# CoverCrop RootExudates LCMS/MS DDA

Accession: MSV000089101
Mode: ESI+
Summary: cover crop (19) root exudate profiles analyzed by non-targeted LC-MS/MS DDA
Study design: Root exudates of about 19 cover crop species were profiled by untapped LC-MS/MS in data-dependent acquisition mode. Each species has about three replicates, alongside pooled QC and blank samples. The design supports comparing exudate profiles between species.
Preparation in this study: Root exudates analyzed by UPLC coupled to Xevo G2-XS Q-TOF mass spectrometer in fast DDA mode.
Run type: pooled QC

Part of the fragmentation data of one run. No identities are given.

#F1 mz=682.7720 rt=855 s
74.095 61
166.128 86
174.155 86
253.194 50
267.008 83
280.245 97
295.107 50
354.188 50
360.255 61
403.125 67
404.119 64
429.085 58
429.106 64
627.408 55
637.514 50
682.780 999

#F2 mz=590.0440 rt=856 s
151.047 404
214.929 404
217.201 672
225.110 346
240.196 442
279.228 384
322.318 365
335.167 960
413.805 404
449.341 999
504.534 404
541.417 365
547.382 346
572.424 500
587.598 423

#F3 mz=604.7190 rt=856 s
87.043 707
149.135 463
167.071 902
173.129 731
313.270 439
380.167 804
391.381 512
545.460 439
562.147 439
588.575 999

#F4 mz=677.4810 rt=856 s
141.094 56
173.159 44
177.113 38
231.190 38
231.206 40
320.692 65
351.234 46
394.034 44
449.277 52
453.183 52
477.310 40
478.420 59
495.307 52
531.449 54
532.444 44
565.308 38
596.983 40
621.414 52
629.208 67
637.328 38
660.475 46
665.522 40
677.484 999

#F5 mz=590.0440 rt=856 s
117.086 413
279.230 500
312.240 912
419.358 608
421.453 586
505.427 543
511.203 521
534.316 391
583.254 999

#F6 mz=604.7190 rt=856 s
142.076 373
151.148 322
329.279 457
332.103 339
387.920 999
413.907 440
466.262 355
495.345 355
517.836 355
542.271 339
542.514 982

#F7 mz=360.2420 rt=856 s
116.058 358
136.024 344
187.011 258
187.035 301
255.210 258
314.161 286
319.061 315
335.652 258
343.234 258
360.240 999

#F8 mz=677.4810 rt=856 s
88.076 480
100.089 500
123.116 500
172.086 400
174.155 480
182.998 380
208.183 400
231.194 660
275.213 619
357.165 440
399.283 360
421.232 400
485.462 420
491.114 600
509.121 400
517.415 560
531.413 639
553.263 540
608.156 360
640.583 999

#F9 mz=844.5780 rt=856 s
320.735 5
399.275 6
445.885 6
453.423 6
617.953 6
640.885 5
644.360 6
661.432 5
740.240 6
800.944 7
812.568 6
816.111 13
827.612 7
844.580 999

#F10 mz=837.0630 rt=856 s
221.086 48
296.197 28
341.353 73
474.985 24
476.010 32
490.048 27
505.089 28
563.080 22
611.035 26
683.522 43
717.179 31
731.854 55
757.537 22
837.066 999

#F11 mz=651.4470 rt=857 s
175.134 241
185.123 999
215.184 185
249.114 194
341.317 194
342.715 194
347.175 204
383.335 167
489.451 305
515.381 185
537.344 176
599.443 333
599.643 500
607.356 185
607.593 176

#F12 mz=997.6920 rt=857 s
210.101 35
307.211 37
558.170 30
579.501 32
679.071 69
736.824 55
775.480 30
850.114 45
853.564 30
953.503 35
997.685 999

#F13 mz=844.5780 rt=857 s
107.971 9
273.166 15
395.224 7
409.282 9
411.200 7
433.350 7
541.207 7
604.401 7
622.931 7
643.502 8
656.478 7
698.973 7
716.521 9
735.994 9
753.511 7
771.550 10
799.525 10
803.944 7
826.700 7
831.564 9
833.747 13
844.581 999

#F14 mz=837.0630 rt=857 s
136.920 35
355.069 30
357.066 59
416.039 28
431.097 30
460.300 28
519.500 47
564.349 34
565.078 35
595.788 32
636.461 55
679.573 49
699.158 37
790.526 27
790.620 28
799.672 28
801.640 44
809.162 35
819.550 53
837.074 999

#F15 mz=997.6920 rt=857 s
222.085 81
298.108 117
561.384 133
579.416 85
617.524 121
688.177 376
853.602 93
916.926 77
997.694 999

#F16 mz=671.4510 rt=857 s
115.077 212
133.094 999
241.216 182
297.220 182
357.144 192
369.301 323
371.154 182
387.228 222
408.768 242
410.274 222
427.305 182
427.322 222
438.285 262
454.327 272
467.307 182
525.864 262
561.344 212
563.380 242
584.405 353
591.399 272
611.910 202
618.898 212
630.968 212
652.721 313
666.435 192

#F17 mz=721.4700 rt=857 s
141.170 96
155.181 66
168.107 45
261.178 42
289.255 56
330.232 66
341.340 120
384.348 47
397.278 49
449.310 68
545.669 47
548.363 56
552.067 47
555.395 56
578.573 47
610.243 54
640.590 42
657.684 47
676.379 42
677.365 66
710.492 141
721.473 999

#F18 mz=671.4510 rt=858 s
59.051 360
101.091 442
115.081 344
117.095 344
177.113 328
186.121 442
235.178 999
255.160 328
331.204 295
366.045 311
387.233 393
409.753 589
438.786 295
445.279 409
459.275 426
503.325 835
524.842 360
525.349 409
554.358 295
564.854 541
569.281 295
586.289 311
604.064 377

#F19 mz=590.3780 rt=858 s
164.085 642
167.021 642
196.134 678
199.063 892
211.097 749
215.107 713
251.150 678
251.180 642
433.375 642
449.331 749
451.995 999
519.328 678
572.331 642

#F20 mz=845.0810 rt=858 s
117.090 10
158.983 13
186.121 11
203.130 10
321.309 12
369.117 13
482.367 25
590.505 10
605.157 14
653.178 97
717.142 14
737.498 10
760.989 10
827.609 12
845.079 999

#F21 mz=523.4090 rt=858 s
98.107 686
113.074 568
181.141 411
218.049 353
223.126 470
249.911 392
283.056 999
471.418 353
478.348 372
481.245 470
482.346 588
483.428 353
489.206 353
505.519 392

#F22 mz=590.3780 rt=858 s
193.081 476
267.279 809
278.119 594
288.125 594
335.221 642
429.856 452
439.032 428
449.324 999
478.739 571
548.312 523
549.461 428
550.301 476
574.258 523
579.291 523
587.123 428

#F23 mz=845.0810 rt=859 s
59.050 34
133.094 42
157.100 19
277.235 184
554.321 25
568.491 41
695.445 22
703.479 22
756.346 19
765.005 27
782.680 25
829.161 28
845.079 999

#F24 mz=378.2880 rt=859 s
147.081 567
179.085 178
191.089 169
223.144 178
247.090 178
252.177 296
273.960 237
279.093 483
279.107 999
320.245 152
378.291 280

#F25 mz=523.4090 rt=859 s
149.063 290
239.156 709
283.057 261
283.267 406
296.320 290
299.298 275
299.324 304
363.397 999
371.184 362
394.357 290
448.266 391
450.387 319
451.239 261
483.376 362
492.217 333
496.234 347
506.518 391

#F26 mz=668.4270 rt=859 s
97.063 560
113.061 463
175.129 829
186.116 999
242.187 439
280.172 536
283.266 439
400.404 439
447.311 487
501.343 633
626.251 439
628.015 463
629.359 536
649.570 877

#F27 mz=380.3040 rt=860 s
109.029 420
127.080 817
159.127 729
191.166 420
227.104 861
251.094 464
256.121 575
298.928 464
329.325 398
335.141 420
336.142 464
374.161 420
380.308 999

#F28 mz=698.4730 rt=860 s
295.106 599
318.213 500
361.157 774
363.162 774
371.271 674
383.189 549
429.297 474
429.309 500
524.835 474
569.879 500
587.388 500
599.465 549
613.435 999
681.591 524
684.418 474

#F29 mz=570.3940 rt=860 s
91.055 256
104.041 243
129.052 337
133.088 999
134.088 243
147.123 324
177.113 324
177.121 391
197.114 243
265.162 445
371.244 243
381.755 405
514.372 243
514.397 270
525.395 405
552.412 256
562.829 486
564.985 283

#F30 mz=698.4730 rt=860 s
175.129 130
178.139 290
248.126 999
345.311 130
349.216 130
413.369 196
461.254 159
489.267 130
504.352 217
551.359 188
562.318 138
563.375 196
597.393 167
627.400 138
646.966 152
655.508 152
690.854 159

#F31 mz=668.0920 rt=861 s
133.097 999
216.138 527
306.228 638
395.386 583
413.304 500
469.366 583
493.318 805
567.446 555
570.483 500
607.646 860
623.584 500
632.556 527
651.555 971

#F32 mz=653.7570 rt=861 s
318.956 43
364.101 37
418.298 63
419.831 51
444.424 69
464.046 41
466.660 39
483.405 43
552.339 65
561.331 77
561.369 85
572.959 41
584.291 41
607.394 67
608.413 49
612.584 37
613.428 37
619.513 97
635.469 87
653.766 999

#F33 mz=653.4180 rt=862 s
283.239 91
387.243 54
431.206 54
438.134 54
509.342 51
519.952 51
537.375 170
551.340 60
552.347 85
561.370 60
572.960 142
635.281 74
653.426 999

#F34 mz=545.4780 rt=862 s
165.119 203
293.138 145
294.968 145
351.040 145
408.225 196
488.331 182
545.474 999

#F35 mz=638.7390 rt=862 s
107.087 197
276.189 187
323.306 306
405.346 582
420.071 197
444.935 187
530.865 237
546.361 177
559.583 217
571.499 197
592.584 394
638.743 999

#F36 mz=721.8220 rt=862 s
59.063 261
71.087 196
98.108 299
159.146 168
211.140 271
225.187 196
341.339 177
342.332 168
376.325 420
441.403 177
522.121 187
551.487 168
591.791 187
592.393 243
605.539 168
606.388 187
612.589 196
649.470 196
666.463 999
676.478 168
677.420 224
687.587 569
707.150 243

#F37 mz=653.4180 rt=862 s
284.273 67
373.188 70
409.167 67
418.947 50
419.395 59
492.078 73
552.317 50
554.332 53
569.314 50
582.687 56
596.627 148
605.745 73
608.310 56
608.368 67
643.721 50
653.427 999

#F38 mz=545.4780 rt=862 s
124.087 720
163.114 999
266.144 720
296.166 839
305.281 760
319.698 720
383.107 760
393.415 760
465.340 839
487.356 720
504.981 999

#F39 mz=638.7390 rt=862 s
283.016 391
307.237 999
309.327 434
313.190 500
326.941 434
445.345 500
470.221 434
553.147 586
571.369 434
593.598 543
599.388 478
622.151 391

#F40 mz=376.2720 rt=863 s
122.926 461
177.054 589
201.073 512
217.045 512
266.155 461
271.175 589
308.116 999
319.115 641
